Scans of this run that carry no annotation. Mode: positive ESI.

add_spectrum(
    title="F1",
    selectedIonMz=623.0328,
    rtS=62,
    MZ=np.array([289.942, 331.953, 351.957, 393.969, 413.979, 415.972, 455.986, 457.982, 475.993, 477.990, 540.006, 541.006, 558.017, 623.032]),
    rel_int=np.array([0.069, 0.113, 0.080, 0.230, 0.145, 0.133, 0.198, 0.056, 0.218, 0.378, 0.928, 0.126, 0.361, 1.000])
)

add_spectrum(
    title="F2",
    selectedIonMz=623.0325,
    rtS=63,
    MZ=np.array([289.945, 331.954, 351.961, 393.970, 413.977, 415.973, 455.987, 457.984, 475.994, 477.990, 540.006, 541.012, 558.017, 623.033]),
    rel_int=np.array([0.052, 0.101, 0.059, 0.178, 0.112, 0.116, 0.171, 0.054, 0.192, 0.353, 0.933, 0.094, 0.305, 1.000])
)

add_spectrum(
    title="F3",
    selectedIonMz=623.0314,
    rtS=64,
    MZ=np.array([289.943, 331.954, 351.959, 393.970, 413.976, 415.972, 455.987, 457.982, 475.994, 477.989, 540.005, 541.008, 558.016, 623.032]),
    rel_int=np.array([0.058, 0.128, 0.088, 0.225, 0.152, 0.141, 0.196, 0.064, 0.241, 0.408, 1.000, 0.119, 0.322, 0.996])
)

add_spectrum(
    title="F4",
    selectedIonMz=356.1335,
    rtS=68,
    MZ=np.array([116.076, 117.064, 120.084, 127.089, 132.084, 133.053, 133.082, 178.086, 196.142, 209.082, 227.106, 264.128, 310.127, 331.224]),
    rel_int=np.array([0.136, 0.063, 0.090, 0.081, 1.000, 0.289, 0.057, 0.158, 0.056, 0.062, 0.065, 0.061, 0.132, 0.063])
)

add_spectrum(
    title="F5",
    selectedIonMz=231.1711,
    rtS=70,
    MZ=np.array([95.068, 107.089, 110.077, 111.101, 116.074, 117.077, 132.083, 151.038, 172.037, 188.074, 202.073, 220.029, 229.106, 229.158]),
    rel_int=np.array([0.078, 0.077, 0.069, 0.115, 1.000, 0.147, 0.079, 0.078, 0.069, 0.064, 0.073, 0.072, 0.066, 0.101])
)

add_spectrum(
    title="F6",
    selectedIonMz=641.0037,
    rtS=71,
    MZ=np.array([121.998, 138.054, 305.091, 371.195, 373.908, 381.128, 442.030, 518.007, 582.016, 602.020, 603.030, 604.022, 630.976, 641.010]),
    rel_int=np.array([0.066, 0.068, 0.059, 0.062, 0.068, 0.064, 0.077, 0.113, 0.086, 1.000, 0.162, 0.074, 0.064, 0.112])
)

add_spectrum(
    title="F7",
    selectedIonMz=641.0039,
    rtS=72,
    MZ=np.array([166.079, 181.126, 244.137, 295.160, 359.091, 371.209, 377.100, 377.131, 422.077, 458.173, 526.222, 563.003, 602.020, 603.026]),
    rel_int=np.array([0.125, 0.088, 0.083, 0.088, 0.094, 0.093, 0.109, 0.112, 0.083, 0.083, 0.086, 0.112, 1.000, 0.190])
)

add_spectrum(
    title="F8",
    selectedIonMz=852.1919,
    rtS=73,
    MZ=np.array([116.073, 132.107, 185.169, 186.168, 228.120, 229.154, 230.159, 231.171, 232.177, 233.154, 539.996, 622.032, 623.034, 644.022]),
    rel_int=np.array([0.143, 0.173, 0.037, 0.042, 0.032, 0.277, 0.060, 1.000, 0.177, 0.053, 0.032, 0.825, 0.106, 0.055])
)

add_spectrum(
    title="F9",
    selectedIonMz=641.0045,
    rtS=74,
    MZ=np.array([136.078, 147.088, 202.127, 205.068, 214.089, 265.102, 320.128, 365.104, 372.132, 392.091, 582.001, 601.888, 602.023, 603.036]),
    rel_int=np.array([0.156, 0.116, 0.108, 0.117, 0.102, 0.116, 0.108, 0.127, 0.102, 0.102, 0.159, 0.202, 1.000, 0.381])
)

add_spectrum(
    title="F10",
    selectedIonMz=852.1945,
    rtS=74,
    MZ=np.array([116.074, 132.107, 185.168, 191.017, 229.100, 229.158, 231.171, 232.176, 233.154, 526.040, 539.988, 622.034, 623.031, 741.621]),
    rel_int=np.array([0.219, 0.144, 0.115, 0.076, 0.074, 0.540, 0.924, 0.214, 0.074, 0.061, 0.073, 1.000, 0.146, 0.067])
)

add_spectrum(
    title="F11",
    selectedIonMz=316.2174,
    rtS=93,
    MZ=np.array([99.052, 102.095, 114.101, 115.044, 116.080, 128.114, 159.068, 173.130, 176.091, 187.147, 199.184, 215.135, 216.124, 217.126]),
    rel_int=np.array([0.126, 0.118, 0.092, 0.167, 0.099, 0.107, 0.216, 0.192, 0.079, 0.078, 0.218, 0.087, 1.000, 0.229])
)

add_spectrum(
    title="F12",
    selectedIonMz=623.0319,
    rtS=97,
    MZ=np.array([289.943, 331.954, 351.959, 393.971, 413.977, 415.973, 455.987, 457.983, 475.994, 477.989, 540.006, 541.008, 558.017, 623.031]),
    rel_int=np.array([0.063, 0.126, 0.091, 0.259, 0.146, 0.147, 0.215, 0.079, 0.239, 0.410, 1.000, 0.132, 0.350, 0.928])
)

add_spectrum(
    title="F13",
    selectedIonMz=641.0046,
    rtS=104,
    MZ=np.array([196.026, 217.058, 300.186, 328.997, 331.198, 427.098, 472.046, 570.252, 582.024, 599.936, 601.960, 602.024, 603.022, 641.010]),
    rel_int=np.array([0.049, 0.054, 0.056, 0.073, 0.053, 0.047, 0.075, 0.058, 0.151, 0.051, 0.085, 1.000, 0.088, 0.278])
)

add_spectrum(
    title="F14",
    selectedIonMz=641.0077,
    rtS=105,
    MZ=np.array([261.026, 310.104, 315.156, 376.127, 379.071, 435.978, 540.023, 582.022, 602.021, 603.032, 633.012, 637.973, 639.283, 641.005]),
    rel_int=np.array([0.043, 0.054, 0.052, 0.048, 0.044, 0.043, 0.063, 0.084, 1.000, 0.106, 0.059, 0.045, 0.059, 0.098])
)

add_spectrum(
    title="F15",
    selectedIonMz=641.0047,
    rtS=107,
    MZ=np.array([285.053, 310.118, 334.147, 393.122, 505.032, 523.742, 537.970, 582.005, 602.019, 603.027, 622.031, 630.988, 637.951, 641.004]),
    rel_int=np.array([0.078, 0.077, 0.077, 0.075, 0.084, 0.062, 0.062, 0.111, 1.000, 0.138, 0.068, 0.066, 0.083, 0.209])
)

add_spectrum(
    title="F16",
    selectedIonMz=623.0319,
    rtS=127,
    MZ=np.array([289.942, 331.953, 351.959, 393.970, 413.977, 415.970, 455.986, 457.983, 475.992, 477.988, 540.005, 541.007, 558.015, 623.031]),
    rel_int=np.array([0.056, 0.106, 0.091, 0.239, 0.139, 0.118, 0.179, 0.068, 0.223, 0.383, 1.000, 0.108, 0.346, 0.923])
)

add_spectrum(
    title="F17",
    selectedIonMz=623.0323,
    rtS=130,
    MZ=np.array([289.943, 331.953, 351.960, 393.970, 413.976, 415.971, 455.987, 457.983, 475.993, 477.989, 540.006, 541.008, 558.016, 623.032]),
    rel_int=np.array([0.075, 0.133, 0.082, 0.226, 0.154, 0.141, 0.194, 0.065, 0.231, 0.393, 1.000, 0.114, 0.311, 0.928])
)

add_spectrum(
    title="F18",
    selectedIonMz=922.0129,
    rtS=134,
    MZ=np.array([287.132, 299.131, 300.076, 301.076, 305.139, 431.392, 512.275, 644.018, 644.983, 667.657, 677.974, 789.971, 876.095, 922.012]),
    rel_int=np.array([0.021, 0.019, 0.017, 0.109, 0.020, 0.017, 0.017, 0.023, 0.018, 0.016, 0.017, 0.045, 0.018, 1.000])
)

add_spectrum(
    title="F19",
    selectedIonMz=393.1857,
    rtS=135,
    MZ=np.array([101.077, 110.077, 133.054, 136.056, 144.087, 149.025, 164.037, 166.051, 188.087, 215.139, 216.086, 230.135, 234.096, 246.129]),
    rel_int=np.array([0.070, 0.249, 1.000, 0.075, 0.077, 0.103, 0.117, 0.090, 0.267, 0.087, 0.479, 0.074, 0.287, 0.073])
)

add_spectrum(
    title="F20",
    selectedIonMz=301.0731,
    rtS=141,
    MZ=np.array([110.074, 116.111, 131.086, 132.106, 141.108, 143.122, 144.105, 147.046, 158.123, 159.097, 160.099, 188.073, 199.132, 208.142]),
    rel_int=np.array([0.073, 0.060, 0.100, 0.105, 0.084, 0.510, 1.000, 0.058, 0.083, 0.072, 0.060, 0.126, 0.059, 0.087])
)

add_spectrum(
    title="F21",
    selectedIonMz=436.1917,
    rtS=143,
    MZ=np.array([115.044, 116.075, 133.053, 199.107, 200.058, 200.111, 212.091, 214.075, 227.104, 228.051, 246.096, 260.079, 331.148, 377.156]),
    rel_int=np.array([0.207, 0.186, 0.730, 1.000, 0.858, 0.182, 0.211, 0.212, 0.165, 0.185, 0.200, 0.529, 0.190, 0.219])
)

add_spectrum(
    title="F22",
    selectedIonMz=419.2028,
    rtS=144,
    MZ=np.array([98.104, 110.075, 116.071, 128.077, 133.053, 144.107, 157.101, 171.072, 178.051, 218.086, 258.089, 258.133, 276.145, 277.155]),
    rel_int=np.array([0.096, 0.094, 0.075, 0.156, 0.663, 0.217, 0.111, 0.076, 0.072, 0.097, 0.110, 0.320, 1.000, 0.086])
)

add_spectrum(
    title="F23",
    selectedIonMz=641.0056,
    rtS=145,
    MZ=np.array([136.076, 157.099, 199.109, 204.091, 213.123, 215.135, 262.121, 276.148, 367.188, 399.161, 602.024, 603.020, 639.345, 641.006]),
    rel_int=np.array([0.160, 0.121, 0.105, 0.118, 0.139, 0.139, 0.123, 0.150, 0.122, 0.110, 1.000, 0.177, 0.139, 0.181])
)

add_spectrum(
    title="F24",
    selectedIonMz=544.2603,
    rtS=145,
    MZ=np.array([102.063, 116.075, 129.109, 187.105, 199.077, 201.119, 217.084, 226.155, 227.067, 231.061, 245.077, 276.143, 300.113, 340.146]),
    rel_int=np.array([0.163, 0.468, 0.156, 0.308, 0.174, 0.172, 0.262, 0.216, 0.724, 0.214, 1.000, 0.326, 0.179, 0.177])
)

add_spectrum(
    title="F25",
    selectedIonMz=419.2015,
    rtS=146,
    MZ=np.array([102.061, 116.074, 120.087, 128.075, 133.053, 140.074, 144.106, 156.074, 190.075, 241.159, 258.134, 259.138, 276.144, 277.146]),
    rel_int=np.array([0.100, 0.095, 0.115, 0.122, 0.705, 0.100, 0.245, 0.092, 0.094, 0.132, 0.430, 0.124, 1.000, 0.269])
)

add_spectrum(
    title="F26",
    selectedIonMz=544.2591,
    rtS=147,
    MZ=np.array([116.074, 187.110, 199.072, 201.124, 217.081, 227.067, 231.061, 245.077, 246.079, 276.147, 300.120, 312.152, 340.145, 358.161]),
    rel_int=np.array([0.172, 0.195, 0.317, 0.155, 0.226, 0.214, 0.290, 1.000, 0.140, 0.198, 0.179, 0.226, 0.150, 0.152])
)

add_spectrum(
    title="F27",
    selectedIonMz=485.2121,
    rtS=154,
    MZ=np.array([98.102, 102.094, 129.109, 133.053, 144.105, 178.092, 194.081, 213.130, 240.117, 258.135, 276.144, 277.144, 290.118, 293.165]),
    rel_int=np.array([0.088, 0.080, 0.050, 1.000, 0.108, 0.116, 0.078, 0.084, 0.065, 0.225, 0.790, 0.060, 0.050, 0.061])
)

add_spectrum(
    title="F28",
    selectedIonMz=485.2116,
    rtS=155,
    MZ=np.array([110.079, 116.073, 120.088, 132.085, 133.053, 144.104, 178.091, 183.112, 184.168, 194.081, 213.126, 258.134, 276.143, 293.175]),
    rel_int=np.array([0.088, 0.109, 0.103, 0.145, 0.703, 0.150, 0.362, 0.133, 0.085, 0.131, 0.259, 0.294, 1.000, 0.126])
)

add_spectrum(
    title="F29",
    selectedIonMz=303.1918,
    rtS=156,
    MZ=np.array([98.102, 99.105, 102.060, 116.076, 127.078, 130.068, 132.083, 144.104, 158.120, 159.095, 159.124, 188.073, 196.142, 209.133]),
    rel_int=np.array([0.054, 0.024, 0.027, 0.035, 0.023, 0.039, 0.028, 0.090, 1.000, 0.141, 0.100, 0.039, 0.020, 0.020])
)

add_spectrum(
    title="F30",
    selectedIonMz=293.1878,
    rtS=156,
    MZ=np.array([102.096, 120.085, 123.120, 124.083, 136.079, 145.054, 165.065, 174.055, 175.120, 178.057, 183.111, 202.109, 203.110, 224.106]),
    rel_int=np.array([0.155, 0.050, 0.172, 0.042, 0.196, 0.162, 0.051, 0.043, 0.051, 0.043, 0.052, 1.000, 0.267, 0.042])
)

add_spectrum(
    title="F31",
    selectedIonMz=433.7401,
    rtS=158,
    MZ=np.array([157.137, 158.141, 173.130, 185.094, 185.129, 193.099, 199.111, 201.124, 221.092, 229.120, 241.130, 256.072, 284.167, 338.182]),
    rel_int=np.array([1.000, 0.359, 0.357, 0.393, 0.627, 0.400, 0.374, 0.428, 0.399, 0.333, 0.357, 0.794, 0.308, 0.334])
)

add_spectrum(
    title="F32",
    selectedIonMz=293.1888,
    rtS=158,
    MZ=np.array([102.097, 110.075, 123.118, 136.079, 142.086, 144.106, 145.052, 175.092, 179.092, 187.106, 202.109, 203.114, 211.145, 228.122]),
    rel_int=np.array([0.218, 0.085, 0.224, 0.197, 0.047, 0.066, 0.172, 0.062, 0.059, 0.076, 1.000, 0.178, 0.052, 0.081])
)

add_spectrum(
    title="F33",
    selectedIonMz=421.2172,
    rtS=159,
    MZ=np.array([98.102, 115.044, 120.083, 133.053, 134.057, 144.105, 149.076, 243.170, 244.117, 258.134, 262.128, 263.132, 276.143, 277.148]),
    rel_int=np.array([0.159, 0.044, 0.040, 0.906, 0.059, 0.340, 0.096, 0.063, 0.053, 0.219, 0.331, 0.046, 1.000, 0.121])
)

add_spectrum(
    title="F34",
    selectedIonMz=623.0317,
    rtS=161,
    MZ=np.array([289.943, 331.953, 351.960, 393.969, 413.975, 415.972, 455.987, 457.982, 475.993, 477.988, 540.006, 541.010, 558.016, 623.032]),
    rel_int=np.array([0.065, 0.097, 0.084, 0.219, 0.123, 0.137, 0.195, 0.072, 0.221, 0.391, 1.000, 0.107, 0.333, 0.989])
)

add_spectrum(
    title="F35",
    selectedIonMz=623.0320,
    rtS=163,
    MZ=np.array([289.942, 331.952, 351.959, 393.970, 413.977, 415.972, 455.987, 457.982, 475.993, 477.989, 540.006, 541.007, 558.018, 623.033]),
    rel_int=np.array([0.064, 0.099, 0.079, 0.203, 0.141, 0.139, 0.184, 0.071, 0.235, 0.432, 0.965, 0.099, 0.329, 1.000])
)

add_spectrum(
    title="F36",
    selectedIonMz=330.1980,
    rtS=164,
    MZ=np.array([110.076, 116.075, 166.063, 171.151, 173.130, 199.147, 209.140, 213.123, 220.108, 233.142, 237.135, 251.148, 261.135, 279.144]),
    rel_int=np.array([0.270, 0.410, 0.554, 0.620, 0.333, 0.171, 0.186, 0.211, 0.245, 0.305, 1.000, 0.163, 0.503, 0.377])
)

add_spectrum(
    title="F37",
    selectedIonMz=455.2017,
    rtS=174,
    MZ=np.array([98.101, 130.090, 132.085, 133.053, 136.080, 144.106, 178.087, 211.109, 215.139, 228.134, 242.149, 244.119, 262.128, 263.132]),
    rel_int=np.array([0.071, 0.095, 0.064, 0.586, 0.059, 0.219, 0.196, 0.061, 0.088, 0.070, 0.059, 0.246, 1.000, 0.135])
)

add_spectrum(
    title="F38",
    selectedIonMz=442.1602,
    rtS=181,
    MZ=np.array([136.078, 166.052, 167.056, 186.093, 187.097, 199.180, 201.121, 204.068, 213.125, 232.062, 245.009, 249.087, 351.132, 379.132]),
    rel_int=np.array([0.021, 1.000, 0.083, 0.526, 0.080, 0.021, 0.032, 0.359, 0.057, 0.040, 0.022, 0.040, 0.025, 0.026])
)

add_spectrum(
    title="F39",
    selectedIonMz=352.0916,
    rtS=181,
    MZ=np.array([120.085, 187.050, 191.054, 227.083, 255.075, 278.087, 279.071, 296.104, 306.085, 324.094, 325.103, 334.078, 335.086, 352.091]),
    rel_int=np.array([0.124, 0.166, 0.096, 0.083, 0.219, 0.140, 0.193, 0.109, 0.293, 1.000, 0.141, 0.259, 0.152, 0.124])
)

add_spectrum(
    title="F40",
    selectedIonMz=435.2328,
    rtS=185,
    MZ=np.array([98.103, 120.082, 132.071, 133.053, 134.058, 144.107, 234.113, 240.125, 245.149, 257.185, 258.133, 259.140, 276.144, 277.148]),
    rel_int=np.array([0.049, 0.030, 0.079, 0.799, 0.044, 0.112, 0.062, 0.043, 0.050, 0.033, 0.264, 0.033, 1.000, 0.147])
)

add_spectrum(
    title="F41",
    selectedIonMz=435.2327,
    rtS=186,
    MZ=np.array([98.103, 115.042, 133.053, 134.056, 144.105, 161.047, 230.137, 240.126, 257.185, 258.135, 259.138, 276.144, 277.147, 435.232]),
    rel_int=np.array([0.054, 0.041, 1.000, 0.042, 0.149, 0.030, 0.027, 0.026, 0.041, 0.214, 0.022, 0.878, 0.081, 0.022])
)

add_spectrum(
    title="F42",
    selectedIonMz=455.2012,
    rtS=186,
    MZ=np.array([120.086, 132.084, 133.088, 178.088, 179.090, 183.114, 200.142, 228.134, 250.108, 278.102, 291.169, 296.113, 297.115, 344.130]),
    rel_int=np.array([0.083, 0.506, 0.073, 1.000, 0.097, 0.067, 0.250, 0.068, 0.050, 0.182, 0.064, 0.797, 0.126, 0.051])
)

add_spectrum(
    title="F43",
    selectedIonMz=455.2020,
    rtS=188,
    MZ=np.array([120.085, 132.084, 133.087, 178.088, 179.089, 200.141, 201.126, 228.133, 278.099, 291.170, 296.111, 297.116, 298.125, 344.128]),
    rel_int=np.array([0.063, 0.709, 0.070, 1.000, 0.108, 0.252, 0.144, 0.118, 0.112, 0.059, 0.679, 0.130, 0.140, 0.139])
)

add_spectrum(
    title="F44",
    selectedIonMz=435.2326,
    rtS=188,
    MZ=np.array([98.102, 115.046, 133.053, 134.056, 144.104, 155.121, 161.047, 188.072, 201.123, 230.139, 257.184, 258.133, 276.145, 277.146]),
    rel_int=np.array([0.069, 0.034, 1.000, 0.066, 0.160, 0.025, 0.036, 0.027, 0.058, 0.032, 0.046, 0.213, 0.675, 0.103])
)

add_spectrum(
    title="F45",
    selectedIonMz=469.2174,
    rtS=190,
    MZ=np.array([98.102, 116.074, 133.054, 134.061, 144.105, 196.146, 197.131, 214.157, 224.139, 242.149, 258.135, 259.139, 276.144, 277.150]),
    rel_int=np.array([0.049, 0.061, 0.970, 0.050, 0.082, 0.100, 0.155, 0.252, 0.066, 0.088, 0.266, 0.045, 1.000, 0.136])
)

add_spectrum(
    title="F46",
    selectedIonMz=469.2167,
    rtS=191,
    MZ=np.array([98.103, 132.085, 133.053, 134.057, 144.106, 178.091, 197.133, 214.156, 224.141, 230.138, 242.147, 258.134, 276.144, 277.149]),
    rel_int=np.array([0.078, 0.046, 0.849, 0.029, 0.170, 0.053, 0.034, 0.069, 0.040, 0.045, 0.045, 0.184, 1.000, 0.080])
)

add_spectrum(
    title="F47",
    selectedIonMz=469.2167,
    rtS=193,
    MZ=np.array([98.101, 102.057, 116.074, 133.053, 136.079, 144.106, 178.089, 199.182, 214.158, 242.150, 258.077, 258.134, 276.145, 277.145]),
    rel_int=np.array([0.196, 0.079, 0.122, 0.681, 0.117, 0.454, 0.093, 0.081, 0.176, 0.471, 0.121, 0.533, 1.000, 0.122])
)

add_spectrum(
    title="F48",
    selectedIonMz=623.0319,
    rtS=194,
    MZ=np.array([289.944, 331.953, 351.959, 393.970, 413.978, 415.970, 455.986, 457.984, 475.993, 477.988, 540.006, 541.010, 558.017, 623.031]),
    rel_int=np.array([0.058, 0.099, 0.082, 0.209, 0.129, 0.128, 0.195, 0.059, 0.210, 0.395, 0.988, 0.123, 0.343, 1.000])
)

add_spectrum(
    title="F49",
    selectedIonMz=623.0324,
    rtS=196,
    MZ=np.array([289.946, 331.952, 351.959, 393.969, 413.975, 415.971, 455.985, 457.983, 475.992, 477.988, 540.004, 541.009, 558.015, 623.031]),
    rel_int=np.array([0.053, 0.097, 0.086, 0.194, 0.141, 0.129, 0.176, 0.059, 0.221, 0.345, 0.973, 0.119, 0.321, 1.000])
)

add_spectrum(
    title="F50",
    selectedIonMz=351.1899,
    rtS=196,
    MZ=np.array([120.084, 132.083, 158.121, 159.095, 159.124, 166.052, 170.063, 178.053, 192.068, 193.071, 234.114, 235.117, 240.067, 349.118]),
    rel_int=np.array([0.031, 0.028, 0.302, 0.084, 0.026, 0.075, 0.024, 0.148, 1.000, 0.112, 0.235, 0.037, 0.047, 0.073])
)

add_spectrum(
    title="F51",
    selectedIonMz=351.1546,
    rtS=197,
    MZ=np.array([120.085, 130.068, 132.084, 144.085, 146.064, 158.117, 159.094, 160.092, 170.062, 178.052, 192.069, 234.114, 240.064, 335.140]),
    rel_int=np.array([0.148, 0.265, 0.504, 0.301, 0.155, 0.175, 1.000, 0.111, 0.185, 0.286, 0.883, 0.395, 0.105, 0.085])
)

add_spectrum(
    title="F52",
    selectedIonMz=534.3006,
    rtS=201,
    MZ=np.array([120.085, 133.053, 144.106, 159.095, 173.130, 229.083, 258.132, 261.100, 262.126, 272.163, 274.117, 276.144, 277.147, 305.046]),
    rel_int=np.array([0.075, 0.204, 0.060, 0.040, 0.041, 0.039, 0.140, 0.039, 0.040, 0.046, 0.064, 1.000, 0.100, 0.047])
)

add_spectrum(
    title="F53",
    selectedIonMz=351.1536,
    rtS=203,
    MZ=np.array([132.085, 159.094, 166.051, 178.053, 179.056, 192.030, 192.066, 193.067, 201.126, 234.113, 235.114, 240.070, 245.095, 349.126]),
    rel_int=np.array([0.081, 0.036, 0.042, 0.917, 0.106, 0.175, 0.321, 0.069, 0.048, 1.000, 0.137, 0.043, 0.042, 0.036])
)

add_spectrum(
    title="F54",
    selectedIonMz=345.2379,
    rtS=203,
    MZ=np.array([114.092, 114.132, 115.140, 120.086, 146.120, 158.093, 173.132, 175.122, 185.106, 233.164, 234.169, 261.156, 271.176, 288.205]),
    rel_int=np.array([0.065, 1.000, 0.054, 0.134, 0.046, 0.043, 0.051, 0.253, 0.115, 0.285, 0.086, 0.077, 0.131, 0.048])
)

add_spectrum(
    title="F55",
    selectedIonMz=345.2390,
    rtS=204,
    MZ=np.array([114.132, 115.133, 120.085, 146.121, 173.131, 175.123, 176.123, 185.111, 186.105, 233.168, 239.156, 261.162, 271.179, 288.205]),
    rel_int=np.array([1.000, 0.099, 0.276, 0.061, 0.154, 0.152, 0.043, 0.122, 0.037, 0.423, 0.040, 0.095, 0.053, 0.071])
)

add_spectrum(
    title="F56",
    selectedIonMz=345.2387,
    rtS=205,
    MZ=np.array([114.098, 114.132, 115.138, 120.086, 146.118, 173.129, 175.120, 185.108, 233.163, 234.167, 261.160, 271.179, 272.182, 288.211]),
    rel_int=np.array([0.099, 1.000, 0.083, 0.386, 0.064, 0.188, 0.264, 0.139, 0.315, 0.057, 0.140, 0.066, 0.055, 0.117])
)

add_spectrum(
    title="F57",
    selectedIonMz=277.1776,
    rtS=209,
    MZ=np.array([96.098, 97.071, 105.072, 109.105, 123.047, 123.122, 145.052, 146.059, 166.050, 178.051, 234.112, 250.096, 258.036, 277.177]),
    rel_int=np.array([0.090, 0.111, 0.152, 0.086, 0.106, 0.082, 0.140, 0.108, 1.000, 0.977, 0.493, 0.086, 0.113, 0.980])
)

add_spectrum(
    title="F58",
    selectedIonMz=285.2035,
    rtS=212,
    MZ=np.array([109.063, 116.977, 123.121, 154.054, 159.039, 179.065, 184.138, 185.075, 201.090, 206.101, 216.106, 250.225, 283.198, 285.204]),
    rel_int=np.array([0.011, 0.011, 0.014, 0.011, 0.013, 0.011, 0.023, 0.017, 0.012, 0.011, 0.191, 0.011, 0.011, 1.000])
)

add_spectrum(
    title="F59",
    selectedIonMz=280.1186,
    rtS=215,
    MZ=np.array([151.042, 164.038, 166.052, 178.053, 179.057, 192.067, 193.070, 234.113, 235.119]),
    rel_int=np.array([0.040, 0.020, 0.131, 1.000, 0.089, 0.407, 0.039, 0.371, 0.054])
)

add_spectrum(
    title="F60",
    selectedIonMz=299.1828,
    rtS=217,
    MZ=np.array([95.089, 121.065, 137.099, 145.042, 147.050, 155.031, 158.123, 173.130, 188.028, 231.098, 239.062, 257.066, 275.079, 299.182]),
    rel_int=np.array([0.028, 0.023, 0.056, 0.026, 0.026, 0.024, 0.025, 0.024, 0.023, 0.037, 0.046, 0.167, 0.078, 1.000])
)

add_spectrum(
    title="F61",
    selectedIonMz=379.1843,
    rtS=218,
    MZ=np.array([166.050, 178.053, 179.057, 194.043, 204.031, 204.071, 220.061, 220.099, 221.100, 232.060, 232.100, 233.097, 234.113, 275.080]),
    rel_int=np.array([0.145, 0.275, 0.050, 0.094, 0.066, 0.063, 0.109, 1.000, 0.082, 0.083, 0.292, 0.067, 0.404, 0.061])
)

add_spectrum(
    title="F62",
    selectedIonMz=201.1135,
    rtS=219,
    MZ=np.array([95.092, 96.080, 107.045, 107.093, 109.105, 117.069, 119.090, 120.093, 137.089, 141.076, 143.070, 147.120, 149.981, 161.023]),
    rel_int=np.array([1.000, 0.066, 0.060, 0.111, 0.171, 0.082, 0.204, 0.107, 0.087, 0.066, 0.066, 0.067, 0.064, 0.073])
)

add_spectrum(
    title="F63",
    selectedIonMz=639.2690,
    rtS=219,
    MZ=np.array([213.123, 239.060, 257.070, 258.080, 259.061, 268.113, 275.080, 275.140, 276.083, 280.085, 421.131, 439.162, 440.162, 602.024]),
    rel_int=np.array([0.047, 0.077, 0.290, 0.069, 0.030, 0.029, 1.000, 0.028, 0.099, 0.032, 0.029, 0.396, 0.096, 0.104])
)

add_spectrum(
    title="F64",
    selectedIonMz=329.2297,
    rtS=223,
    MZ=np.array([154.129, 155.127, 160.062, 160.121, 166.165, 184.170, 185.163, 186.120, 202.111, 211.066, 261.158, 311.226, 327.206, 329.229]),
    rel_int=np.array([0.041, 0.021, 0.010, 0.013, 0.022, 0.121, 0.018, 0.019, 0.032, 0.012, 0.011, 0.023, 0.011, 1.000])
)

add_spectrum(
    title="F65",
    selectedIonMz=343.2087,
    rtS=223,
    MZ=np.array([129.051, 165.019, 198.187, 240.066, 255.078, 265.084, 266.083, 267.082, 269.136, 278.085, 306.072, 325.210, 341.110, 343.207]),
    rel_int=np.array([0.054, 0.068, 0.078, 0.251, 0.079, 0.045, 0.281, 0.061, 0.046, 0.057, 0.052, 0.049, 0.048, 1.000])
)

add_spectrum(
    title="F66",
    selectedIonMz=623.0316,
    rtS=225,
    MZ=np.array([289.943, 331.954, 351.959, 393.969, 413.976, 415.971, 455.986, 457.984, 475.993, 477.989, 540.005, 541.007, 558.017, 623.032]),
    rel_int=np.array([0.077, 0.117, 0.101, 0.237, 0.149, 0.149, 0.223, 0.057, 0.238, 0.400, 1.000, 0.129, 0.349, 0.941])
)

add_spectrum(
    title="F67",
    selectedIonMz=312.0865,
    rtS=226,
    MZ=np.array([103.059, 120.084, 146.063, 164.037, 165.020, 166.024, 169.091, 220.071, 238.088, 249.084, 264.063, 266.081, 267.084, 268.094]),
    rel_int=np.array([0.156, 0.209, 0.091, 0.209, 0.889, 0.120, 0.074, 0.124, 0.082, 0.119, 0.122, 1.000, 0.269, 0.212])
)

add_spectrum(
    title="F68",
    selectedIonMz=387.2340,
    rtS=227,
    MZ=np.array([139.052, 173.080, 184.182, 185.015, 187.058, 193.053, 211.147, 261.090, 311.130, 329.223, 369.223, 370.237, 385.230, 387.234]),
    rel_int=np.array([0.015, 0.069, 0.016, 0.015, 0.078, 0.015, 0.015, 0.017, 0.015, 0.019, 0.193, 0.043, 0.031, 1.000])
)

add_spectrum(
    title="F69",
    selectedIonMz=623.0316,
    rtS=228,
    MZ=np.array([289.943, 331.954, 351.960, 393.970, 413.976, 415.973, 455.986, 457.984, 475.994, 477.990, 540.005, 541.008, 558.016, 623.032]),
    rel_int=np.array([0.067, 0.123, 0.092, 0.247, 0.147, 0.151, 0.215, 0.065, 0.224, 0.375, 1.000, 0.121, 0.332, 0.947])
)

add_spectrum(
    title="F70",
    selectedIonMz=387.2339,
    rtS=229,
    MZ=np.array([110.074, 173.076, 178.044, 187.061, 222.073, 227.101, 232.071, 243.080, 329.234, 351.214, 369.222, 370.225, 385.147, 387.234]),
    rel_int=np.array([0.018, 0.028, 0.015, 0.100, 0.014, 0.016, 0.014, 0.014, 0.032, 0.013, 0.258, 0.049, 0.014, 1.000])
)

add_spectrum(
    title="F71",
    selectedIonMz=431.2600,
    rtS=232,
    MZ=np.array([217.104, 229.068, 231.085, 248.155, 260.180, 270.203, 355.258, 373.256, 395.237, 396.238, 413.169, 413.250, 414.253, 431.259]),
    rel_int=np.array([0.031, 0.024, 0.230, 0.021, 0.032, 0.034, 0.019, 0.050, 0.062, 0.032, 0.020, 0.694, 0.110, 1.000])
)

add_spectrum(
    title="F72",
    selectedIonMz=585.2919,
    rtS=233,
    MZ=np.array([116.076, 120.082, 178.051, 213.124, 214.126, 215.129, 232.098, 233.097, 234.112, 278.087, 317.185, 345.184, 346.187, 558.019]),
    rel_int=np.array([0.072, 0.037, 0.074, 1.000, 0.133, 0.031, 0.878, 0.114, 0.143, 0.041, 0.046, 0.106, 0.033, 0.091])
)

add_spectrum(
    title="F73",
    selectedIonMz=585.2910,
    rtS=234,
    MZ=np.array([116.074, 178.054, 180.045, 213.124, 214.129, 232.097, 233.102, 234.114, 310.126, 345.174, 346.185, 373.173, 475.997, 558.017]),
    rel_int=np.array([0.056, 0.080, 0.040, 1.000, 0.153, 0.853, 0.196, 0.156, 0.038, 0.148, 0.045, 0.036, 0.060, 0.150])
)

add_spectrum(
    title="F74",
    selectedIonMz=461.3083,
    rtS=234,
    MZ=np.array([124.049, 147.085, 203.115, 206.042, 209.132, 220.075, 227.148, 233.159, 245.135, 261.127, 270.208, 277.176, 459.191, 461.308]),
    rel_int=np.array([0.040, 0.067, 0.073, 0.041, 0.059, 0.039, 0.042, 0.041, 0.039, 0.050, 0.068, 0.045, 0.051, 1.000])
)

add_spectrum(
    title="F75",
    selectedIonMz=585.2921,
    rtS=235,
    MZ=np.array([116.076, 178.057, 184.076, 213.125, 214.128, 232.098, 233.100, 234.112, 235.113, 317.186, 345.180, 346.186, 558.015, 559.028]),
    rel_int=np.array([0.079, 0.037, 0.044, 1.000, 0.072, 0.917, 0.141, 0.141, 0.035, 0.036, 0.140, 0.028, 0.155, 0.024])
)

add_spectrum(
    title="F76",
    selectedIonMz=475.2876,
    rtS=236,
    MZ=np.array([133.102, 200.093, 235.100, 252.139, 275.111, 276.116, 301.147, 383.203, 399.268, 439.268, 440.267, 457.276, 458.281, 475.287]),
    rel_int=np.array([0.031, 0.069, 0.034, 0.029, 1.000, 0.109, 0.035, 0.043, 0.031, 0.158, 0.053, 0.536, 0.073, 0.910])
)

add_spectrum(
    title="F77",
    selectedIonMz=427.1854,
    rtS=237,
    MZ=np.array([165.019, 166.053, 178.052, 179.056, 192.070, 234.113, 235.116, 236.057, 248.071, 264.060, 266.082, 267.085, 268.090, 278.104]),
    rel_int=np.array([0.025, 0.022, 0.246, 0.053, 0.101, 0.427, 0.083, 0.020, 0.024, 0.033, 1.000, 0.180, 0.022, 0.025])
)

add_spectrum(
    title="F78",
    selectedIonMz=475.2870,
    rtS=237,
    MZ=np.array([96.088, 186.054, 224.148, 251.073, 271.141, 275.110, 276.114, 295.199, 302.105, 331.222, 439.266, 457.276, 458.279, 475.288]),
    rel_int=np.array([0.050, 0.053, 0.051, 0.056, 0.055, 1.000, 0.096, 0.062, 0.059, 0.058, 0.084, 0.302, 0.052, 0.748])
)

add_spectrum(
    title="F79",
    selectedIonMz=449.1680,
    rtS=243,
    MZ=np.array([110.078, 123.123, 136.067, 173.126, 211.147, 268.099, 301.110, 309.114, 319.187, 336.084, 337.055, 337.085, 391.169, 449.164]),
    rel_int=np.array([0.064, 0.060, 0.131, 0.051, 0.063, 0.074, 0.067, 0.062, 0.049, 1.000, 0.076, 0.051, 0.051, 0.252])
)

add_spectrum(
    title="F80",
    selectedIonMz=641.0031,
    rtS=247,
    MZ=np.array([120.087, 198.134, 201.121, 212.142, 213.125, 294.056, 438.065, 463.103, 506.296, 602.022, 603.021, 637.418, 638.414, 640.997]),
    rel_int=np.array([0.169, 0.109, 0.098, 0.103, 0.201, 0.097, 0.093, 0.094, 0.195, 1.000, 0.312, 0.250, 0.181, 0.208])
)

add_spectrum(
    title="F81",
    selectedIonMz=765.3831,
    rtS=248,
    MZ=np.array([147.081, 211.154, 227.104, 244.131, 245.135, 246.138, 266.074, 268.096, 269.098, 296.092, 297.091, 381.174, 409.181, 410.178]),
    rel_int=np.array([0.258, 0.025, 0.053, 1.000, 0.169, 0.023, 0.045, 0.365, 0.083, 0.715, 0.091, 0.036, 0.246, 0.055])
)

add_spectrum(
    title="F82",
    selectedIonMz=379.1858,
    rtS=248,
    MZ=np.array([100.047, 119.075, 120.085, 130.059, 167.075, 202.111, 220.098, 222.109, 232.169, 233.172, 251.091, 266.078, 278.096, 331.228]),
    rel_int=np.array([0.097, 0.132, 0.089, 0.096, 0.086, 0.155, 1.000, 0.086, 0.551, 0.202, 0.105, 0.095, 0.123, 0.102])
)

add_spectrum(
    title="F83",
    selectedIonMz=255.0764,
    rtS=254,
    MZ=np.array([129.059, 134.079, 145.060, 145.109, 147.080, 148.089, 165.005, 185.071, 186.053, 194.009, 203.097, 213.067, 214.068, 215.077]),
    rel_int=np.array([0.047, 0.056, 0.053, 0.059, 0.052, 0.047, 0.052, 0.472, 0.061, 0.119, 0.057, 1.000, 0.151, 0.086])
)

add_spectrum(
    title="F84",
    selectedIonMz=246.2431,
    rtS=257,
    MZ=np.array([102.098, 106.090, 107.052, 116.080, 124.091, 136.091, 154.078, 161.063, 161.091, 188.036, 210.059, 228.235, 229.234, 246.241]),
    rel_int=np.array([0.074, 0.139, 0.118, 0.059, 0.162, 0.090, 0.067, 0.057, 0.065, 0.081, 0.077, 0.328, 0.099, 1.000])
)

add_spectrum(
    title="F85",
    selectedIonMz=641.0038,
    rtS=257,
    MZ=np.array([178.130, 204.190, 213.073, 247.136, 294.184, 346.060, 347.091, 401.210, 402.171, 498.231, 540.005, 602.026, 603.011, 641.000]),
    rel_int=np.array([0.147, 0.095, 0.100, 0.111, 0.108, 0.126, 0.096, 0.116, 0.093, 0.101, 0.163, 1.000, 0.184, 0.201])
)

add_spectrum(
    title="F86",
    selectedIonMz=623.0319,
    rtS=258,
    MZ=np.array([289.943, 331.955, 351.960, 393.970, 413.976, 415.973, 455.986, 457.982, 475.993, 477.989, 540.006, 541.008, 558.017, 623.031]),
    rel_int=np.array([0.066, 0.110, 0.081, 0.241, 0.136, 0.153, 0.195, 0.065, 0.244, 0.404, 0.989, 0.113, 0.351, 1.000])
)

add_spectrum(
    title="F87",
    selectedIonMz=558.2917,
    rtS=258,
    MZ=np.array([140.043, 173.096, 187.080, 200.090, 289.134, 352.181, 380.246, 389.198, 408.235, 409.237, 426.247, 427.254, 428.254, 513.346]),
    rel_int=np.array([0.037, 0.051, 0.052, 0.034, 0.034, 0.034, 0.064, 0.033, 0.529, 0.184, 1.000, 0.323, 0.068, 0.034])
)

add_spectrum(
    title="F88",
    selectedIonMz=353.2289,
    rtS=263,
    MZ=np.array([101.048, 107.093, 132.057, 150.128, 172.100, 174.092, 188.902, 233.105, 234.112, 266.021, 287.089, 310.114, 311.034, 353.229]),
    rel_int=np.array([0.058, 0.068, 0.055, 0.061, 0.075, 0.079, 0.083, 0.077, 0.099, 0.057, 0.063, 0.065, 0.056, 1.000])
)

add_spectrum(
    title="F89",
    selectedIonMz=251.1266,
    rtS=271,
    MZ=np.array([102.100, 121.009, 121.034, 131.083, 145.105, 149.034, 149.063, 150.066, 152.039, 193.116, 205.125, 206.129, 230.088, 241.088]),
    rel_int=np.array([0.054, 0.046, 0.228, 0.047, 0.072, 0.044, 1.000, 0.066, 0.045, 0.052, 0.312, 0.142, 0.055, 0.049])
)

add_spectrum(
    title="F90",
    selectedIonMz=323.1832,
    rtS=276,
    MZ=np.array([123.051, 133.069, 134.061, 137.053, 148.082, 149.103, 175.074, 176.071, 185.072, 213.070, 214.053, 225.112, 271.081, 323.180]),
    rel_int=np.array([0.174, 0.101, 0.095, 0.087, 0.074, 0.075, 0.128, 0.103, 0.198, 0.099, 0.158, 1.000, 0.073, 0.380])
)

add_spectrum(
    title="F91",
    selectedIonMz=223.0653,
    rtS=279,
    MZ=np.array([107.056, 107.070, 136.026, 136.124, 142.963, 165.016, 167.992, 169.031, 191.000, 196.980, 207.035, 208.974, 209.013, 210.012]),
    rel_int=np.array([0.139, 0.147, 0.152, 0.137, 0.145, 0.192, 0.167, 0.150, 0.519, 0.177, 1.000, 0.143, 0.771, 0.273])
)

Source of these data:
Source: Trachymyrmex septentrionalis fungus garden with Trichoderma
Instrument: impact
Preparation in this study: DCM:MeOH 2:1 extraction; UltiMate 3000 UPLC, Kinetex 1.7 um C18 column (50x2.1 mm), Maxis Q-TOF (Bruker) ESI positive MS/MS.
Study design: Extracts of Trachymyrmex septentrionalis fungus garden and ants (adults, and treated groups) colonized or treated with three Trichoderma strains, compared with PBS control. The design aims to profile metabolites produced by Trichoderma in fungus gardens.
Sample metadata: extract: dichloromethane-methanol 2:1; treatment: Trichoderma sp. JKS1884; material: fungus garden
Title: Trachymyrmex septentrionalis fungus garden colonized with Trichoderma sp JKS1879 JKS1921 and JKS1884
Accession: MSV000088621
